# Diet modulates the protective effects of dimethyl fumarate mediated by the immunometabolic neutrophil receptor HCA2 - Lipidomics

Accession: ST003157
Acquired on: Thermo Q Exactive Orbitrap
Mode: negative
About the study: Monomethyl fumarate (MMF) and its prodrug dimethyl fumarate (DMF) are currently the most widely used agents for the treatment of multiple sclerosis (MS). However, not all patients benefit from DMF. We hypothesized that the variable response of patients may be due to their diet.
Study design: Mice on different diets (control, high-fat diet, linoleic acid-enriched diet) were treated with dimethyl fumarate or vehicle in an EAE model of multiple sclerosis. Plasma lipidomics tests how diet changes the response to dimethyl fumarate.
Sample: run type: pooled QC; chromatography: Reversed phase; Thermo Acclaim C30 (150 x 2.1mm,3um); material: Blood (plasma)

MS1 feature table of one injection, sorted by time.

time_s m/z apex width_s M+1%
777 1030.5551 1.6e5 23 56
777 1773.1753 1.3e5 18 107
777 1841.1688 1.3e5 16 69
777 1838.2003 1.3e5 14 114
777 2567.8408 1.3e5 12 86
777 1770.2123 1.2e5 18 97
777 1199.5921 1.1e5 16 48
777 2704.7999 1.0e5 12 -
777 1834.1302 1.0e5 16 118
777 2815.7286 9.9e4 14 130
777 1131.6044 9.6e4 20 72
777 1970.1060 9.0e4 16 116
777 1702.2224 8.9e4 12 102
777 1886.1441 8.9e4 18 97
777 1902.1117 8.8e4 16 99
777 946.5867 8.5e4 21 -
777 1705.1917 8.2e4 13 97
777 2038.0913 7.8e4 19 88
777 2764.7346 7.4e4 12 -
777 984.5593 7.3e4 27 -
777 1148.7716 7.1e4 15 -
777 1634.2317 7.0e4 12 -
777 2042.1500 7.0e4 21 113
777 1080.7850 6.6e4 18 -
777 2301.0803 6.5e4 23 -
777 1113.5190 5.7e4 21 -
777 1252.4919 5.6e4 24 -
781 836.5815 3.3e5 18 51
781 1114.5134 2.6e5 21 59
781 2028.1356 2.5e5 21 122
781 1118.5741 2.1e5 29 67
781 1182.5013 2.1e5 27 57
781 870.6235 1.8e5 19 -
781 1915.2179 1.7e5 14 110
781 1906.1845 1.3e5 18 86
781 1983.2029 1.2e5 13 74
781 2164.1081 1.2e5 21 -
781 869.6750 1.0e5 11 -
781 1909.1534 9.7e4 20 80
781 840.5740 9.6e4 21 -
